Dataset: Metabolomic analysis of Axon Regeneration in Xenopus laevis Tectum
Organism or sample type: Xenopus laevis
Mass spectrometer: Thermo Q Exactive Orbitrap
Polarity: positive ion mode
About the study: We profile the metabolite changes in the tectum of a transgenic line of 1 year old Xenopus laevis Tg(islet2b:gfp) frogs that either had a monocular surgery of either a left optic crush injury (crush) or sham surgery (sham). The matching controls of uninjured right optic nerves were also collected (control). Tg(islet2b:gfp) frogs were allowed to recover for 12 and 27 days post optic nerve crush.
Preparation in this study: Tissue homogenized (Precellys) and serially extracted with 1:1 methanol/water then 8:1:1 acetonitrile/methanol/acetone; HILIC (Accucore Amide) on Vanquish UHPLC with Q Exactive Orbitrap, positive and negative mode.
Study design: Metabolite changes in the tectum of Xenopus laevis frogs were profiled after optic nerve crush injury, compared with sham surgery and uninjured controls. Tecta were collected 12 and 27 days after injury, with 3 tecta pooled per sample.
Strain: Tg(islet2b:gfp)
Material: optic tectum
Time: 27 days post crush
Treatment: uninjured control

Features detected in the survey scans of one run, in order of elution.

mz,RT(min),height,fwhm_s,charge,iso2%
217.1042,3.03,1.0e6,3,-,-
97.0763,3.03,1.0e6,4,-,-
263.0881,3.03,8.1e5,3,-,-
101.1157,3.03,7.5e5,4,-,-
261.1302,3.03,7.0e5,3,-,-
273.1665,3.03,6.3e5,3,-,-
195.1488,3.03,6.1e5,3,-,-
317.2142,3.03,6.1e5,3,-,-
196.2056,3.03,6.1e5,3,-,-
114.1278,3.03,5.1e5,7,-,-
127.1229,3.03,4.5e5,3,-,-
91.0545,3.03,4.4e5,3,-,-
283.3183,3.03,4.4e5,3,-,-
200.2368,3.03,3.8e5,3,-,-
365.1562,3.03,3.5e5,3,-,-
153.1383,3.03,3.3e5,3,-,-
277.1042,3.03,3.2e5,6,-,-
388.2406,3.03,2.8e5,3,-,-
132.1017,3.03,2.8e5,3,-,-
202.1796,3.03,2.6e5,7,-,-
88.0761,3.03,2.6e5,4,-,-
277.1132,3.03,2.3e5,4,-,-
258.3057,3.03,2.3e5,7,-,-
287.3400,3.03,1.8e5,7,-,-
212.2003,3.03,1.7e5,7,-,-
214.2160,3.03,1.5e5,7,-,-
129.1384,3.03,1.4e5,9,-,-
121.9744,3.03,1.3e5,4,-,-
159.0274,3.05,1.1e6,4,-,-
166.0719,3.05,7.8e5,7,-,-
180.0585,3.05,7.7e5,7,-,-
251.1846,3.05,7.6e5,4,-,-
236.1499,3.05,7.4e5,7,-,-
193.1331,3.05,6.7e5,7,-,-
240.1798,3.05,6.2e5,7,-,-
195.1223,3.05,6.0e5,4,-,-
97.0399,3.05,5.7e5,4,-,-
175.0013,3.05,5.2e5,4,-,-
229.2713,3.05,3.9e5,7,-,-
793.5547,3.05,3.8e5,8,-,-
138.0426,3.05,3.5e5,4,-,-
144.9818,3.05,3.2e5,8,-,-
158.1536,3.05,3.2e5,6,-,-
148.0964,3.05,3.1e5,7,-,-
116.1070,3.05,3.0e5,8,-,-
837.5230,3.05,2.9e5,8,-,-
210.1344,3.05,2.8e5,8,-,-
273.0835,3.05,2.8e5,4,-,-
195.0984,3.05,2.6e5,4,-,-
402.3565,3.05,2.5e5,7,-,-
215.1249,3.05,2.3e5,4,-,-
239.1482,3.05,2.3e5,3,-,-
156.1380,3.05,2.1e5,9,-,-
254.2836,3.05,2.1e5,7,-,-
272.0995,3.05,1.9e5,8,-,-
196.1440,3.05,1.7e5,7,-,-
509.2860,3.05,1.7e5,7,-,-
291.2155,3.05,1.6e5,5,-,-
231.2506,3.05,1.4e5,6,-,-
299.3494,3.05,1.4e5,8,-,-
812.5197,3.05,1.4e5,4,-,-
769.5545,3.05,1.4e5,10,-,-
146.9799,3.06,1.9e5,7,-,-
183.1003,3.06,1.4e5,6,-,-
764.5203,3.10,1.1e6,8,1,-
432.2790,3.10,1.1e6,7,1,-
576.4087,3.10,1.1e6,4,1,-
102.1279,3.10,1.1e6,4,-,-
476.3050,3.10,1.1e6,4,-,-
133.0758,3.10,1.1e6,7,-,-
97.0763,3.10,1.0e6,4,-,-
792.5516,3.10,9.8e5,8,-,-
312.2885,3.10,9.6e5,4,1,-
270.2783,3.10,9.5e5,4,1,53
353.1442,3.10,9.4e5,4,1,-
532.3827,3.10,9.0e5,4,1,-
599.3881,3.10,9.0e5,4,1,-
296.2938,3.10,9.0e5,4,1,-
340.3926,3.10,8.8e5,4,1,-
488.3566,3.10,8.6e5,4,1,-
198.0972,3.10,8.5e5,7,-,-
208.1174,3.10,8.2e5,7,-,-
242.2834,3.10,8.1e5,4,-,-
620.4350,3.10,8.0e5,4,1,-
374.3405,3.10,8.0e5,4,-,-
305.1560,3.10,7.9e5,4,-,-
263.0880,3.10,7.8e5,4,-,-
270.3146,3.10,7.8e5,4,-,-
664.4609,3.10,7.8e5,4,1,-
836.5196,3.10,7.7e5,7,-,-
462.3482,3.10,7.7e5,4,1,25
460.2677,3.10,7.6e5,4,-,-
338.2597,3.10,7.6e5,4,-,-
312.3614,3.10,7.6e5,4,-,-
316.3200,3.10,7.5e5,4,-,-
118.1226,3.10,7.3e5,7,-,-
452.2661,3.10,7.3e5,7,-,-
308.2421,3.10,7.2e5,4,-,-
155.1174,3.10,7.0e5,4,-,-
366.2909,3.10,7.0e5,4,1,40
